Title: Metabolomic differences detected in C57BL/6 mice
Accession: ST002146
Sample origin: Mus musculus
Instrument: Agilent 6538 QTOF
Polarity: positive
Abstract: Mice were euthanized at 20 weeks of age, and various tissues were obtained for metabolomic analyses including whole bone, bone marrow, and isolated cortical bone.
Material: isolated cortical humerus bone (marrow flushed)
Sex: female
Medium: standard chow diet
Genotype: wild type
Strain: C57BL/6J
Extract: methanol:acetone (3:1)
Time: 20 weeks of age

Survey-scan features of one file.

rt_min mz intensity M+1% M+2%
2.12 130.155 1.1e4 - -
2.12 473.193 9.4e3 - -
2.14 258.275 4.6e4 - -
2.14 231.249 1.8e4 - -
2.14 242.277 9.5e3 - -
2.14 425.009 7.9e3 20 -
2.14 153.039 7.7e3 - -
2.16 158.959 2.8e4 - -
2.16 328.230 2.6e4 18 -
2.16 597.302 1.1e4 27 -
2.16 702.850 1.0e4 15 -
2.19 451.212 2.4e4 - -
2.19 283.172 1.7e4 - -
2.21 889.538 2.7e5 46 14
2.21 230.245 1.2e5 - -
2.21 884.587 2.7e4 60 21
2.21 451.205 2.6e4 23 -
2.21 430.908 1.9e4 8 -
2.21 362.924 1.5e4 10 -
2.21 217.103 1.3e4 - -
2.21 294.932 9.5e3 - -
2.21 286.305 9.1e3 - -
2.21 634.865 9.0e3 20 -
2.21 838.824 8.1e3 20 -
2.23 456.264 1.8e5 51 -
2.23 226.948 9.4e4 4 2
2.23 216.918 1.8e4 - -
2.23 498.891 1.2e4 - -
2.23 453.786 1.2e4 - -
2.23 432.267 7.5e3 55 -
2.25 305.154 1.2e6 13 2
2.25 203.046 2.0e4 - -
2.25 454.283 1.3e4 16 -
2.25 566.880 1.1e4 - -
2.25 770.841 8.3e3 17 -
2.28 517.218 1.2e4 - -
2.28 259.276 9.2e3 - -
2.28 841.536 9.2e3 43 -
2.28 529.294 9.1e3 46 -
2.32 137.106 3.3e4 - -
2.35 232.149 3.3e4 - -
2.35 641.331 6.9e3 - -
2.37 103.092 1.7e4 - -
2.37 218.170 1.5e4 - -
2.39 120.101 1.4e5 - -
2.39 495.231 2.3e4 22 -
2.39 372.252 1.8e4 - -
2.39 327.197 1.6e4 21 -
2.41 478.275 2.3e5 51 -
2.41 933.562 1.1e5 52 16
2.41 475.799 3.2e4 56 -
2.41 212.140 1.7e4 22 -
2.41 928.606 1.1e4 60 21
2.41 344.222 1.1e4 21 -
2.41 365.153 1.0e4 19 -
2.44 551.305 7.7e3 55 -
2.46 349.176 7.7e5 - -
2.46 350.184 1.1e5 - -
2.46 351.180 2.0e4 13 -
2.46 454.276 1.5e4 45 -
2.46 226.152 1.2e4 - -
2.53 123.088 8.1e5 - -
2.53 124.086 7.4e5 - -
2.53 116.106 8.4e4 8 -
2.53 107.965 6.6e4 - -
2.53 172.130 2.0e4 12 -
2.53 464.885 1.0e4 - -
2.53 130.120 9.7e3 - -
2.53 260.925 8.4e3 - -
2.53 175.952 7.5e3 - -
2.53 481.879 7.1e3 - -
2.53 549.861 6.9e3 - -
2.55 118.120 2.6e4 - -
2.55 176.150 1.0e4 - -
2.55 617.850 7.5e3 - -
2.57 192.155 1.9e6 9 -
2.57 174.143 9.4e5 - -
2.57 156.135 1.4e5 10 -
2.57 175.150 9.4e4 - -
2.57 134.113 4.9e4 - -
2.57 243.936 4.5e4 - -
2.57 532.877 8.5e3 - -
2.57 600.860 7.9e3 - -
2.60 539.262 1.4e4 25 -
2.60 507.292 7.3e3 - -
2.62 104.104 2.1e6 5 -
2.62 500.290 2.1e5 52 -
2.62 977.594 3.3e4 55 19
2.62 497.812 2.7e4 24 -
2.62 160.132 2.0e4 - -
2.62 416.278 1.0e4 14 -
2.62 101.058 9.3e3 - -
2.62 379.913 7.3e3 - -
2.64 262.196 2.7e4 19 -
2.64 515.882 7.3e3 - -
2.64 573.315 7.1e3 - -
2.66 212.997 1.4e4 - -
2.66 447.894 1.1e4 - -
2.66 583.873 8.3e3 - -
2.66 200.950 8.1e3 - -
2.69 393.206 6.0e5 19 3
2.69 476.292 2.2e4 52 -
2.69 371.219 1.0e4 - -
2.71 234.976 2.5e4 - -
2.71 388.249 1.7e4 29 -
2.71 409.178 1.3e4 19 12
2.71 302.965 7.3e3 - -
2.73 498.806 9.4e3 - -
2.78 181.007 2.2e4 8 -
2.78 160.127 1.8e4 - -
2.78 554.364 8.7e3 39 -
2.78 313.048 8.2e3 - -
2.78 529.310 6.8e3 50 -
2.78 498.992 6.8e3 - -
2.80 137.041 3.4e4 - -
2.80 363.016 1.9e4 - -
2.80 202.987 1.3e4 11 -
2.80 447.997 9.3e3 - -
2.82 227.048 1.9e5 7 2
2.82 522.300 1.2e5 55 -
2.82 519.823 3.4e4 62 -
2.82 1021.617 1.5e4 54 18
2.82 380.008 1.5e4 13 -
2.82 140.103 1.4e4 13 -
2.82 515.985 7.9e3 - -
2.85 530.287 1.5e4 65 -
2.85 583.285 1.4e4 25 -
2.85 217.097 9.3e3 - -
2.87 358.176 1.6e4 - -
2.89 205.063 7.9e5 6 1
2.89 437.227 5.1e5 21 4
2.89 312.021 2.0e4 - -
2.89 498.309 1.7e4 - -
2.89 415.250 1.0e4 21 -
2.89 397.001 8.9e3 - -
2.89 460.307 8.6e3 36 -
2.91 453.201 6.6e4 22 10
2.91 432.274 5.1e4 20 -
2.91 541.833 2.0e4 - -
2.96 266.068 3.6e4 12 -
2.96 159.025 1.0e4 - -
2.96 147.087 9.3e3 - -
2.98 291.133 1.4e5 12 3
2.98 137.106 2.5e4 - -
2.98 112.046 1.8e4 - -
2.98 344.164 1.7e4 17 -
3.00 138.097 1.5e5 - -
3.00 152.115 1.9e4 - -
3.00 139.104 1.5e4 - -
3.00 166.128 1.5e4 - -
3.00 217.103 1.0e4 - -
3.03 124.082 1.4e6 8 -
3.03 541.841 2.0e4 - -
3.03 977.592 8.2e3 56 28
3.05 544.313 5.8e4 60 -
3.05 244.072 4.3e4 - -
3.05 552.302 2.2e4 50 -
3.05 320.090 2.0e4 - -
3.05 508.280 7.9e3 60 -
3.05 497.812 7.8e3 - -
3.07 385.171 9.6e3 33 -
3.07 519.823 8.1e3 - -
3.09 476.299 2.9e4 25 -
3.09 357.143 2.7e4 - -
3.09 371.159 2.3e4 19 10
3.09 553.234 1.7e4 25 13
3.09 539.222 1.5e4 38 12
3.09 520.815 9.5e3 35 -
3.09 627.308 8.3e3 39 -
3.09 525.205 7.0e3 - -
3.12 481.253 4.1e5 22 4
3.12 497.230 6.9e4 23 11
3.12 520.315 1.7e4 35 -
3.12 343.126 1.0e4 - -
3.12 504.328 8.1e3 37 -
3.14 157.140 7.4e3 - -
3.16 563.853 7.1e3 70 -
3.19 598.391 9.7e3 59 -
3.21 139.100 1.0e4 - -
3.23 522.300 5.6e4 54 -
3.23 530.287 9.9e3 60 -
3.25 116.106 4.2e4 - -
3.25 574.315 1.3e4 58 -
3.25 431.002 8.0e3 - -
3.28 566.325 3.8e4 64 -
3.28 584.377 6.9e3 60 -
3.30 352.988 8.8e3 - -
3.32 295.033 2.7e4 10 -
3.32 542.327 1.8e4 57 -
3.34 431.010 9.3e3 - -
3.37 525.285 2.7e5 - -
3.37 526.282 6.8e4 22 -
3.37 105.951 6.5e4 - -
3.37 541.259 5.1e4 - -
3.37 363.016 2.6e4 - -
3.37 121.102 1.1e4 - -
3.37 520.323 9.3e3 - -
3.37 498.992 9.2e3 17 -
3.37 593.272 8.4e3 32 -
3.39 593.263 8.9e3 30 -
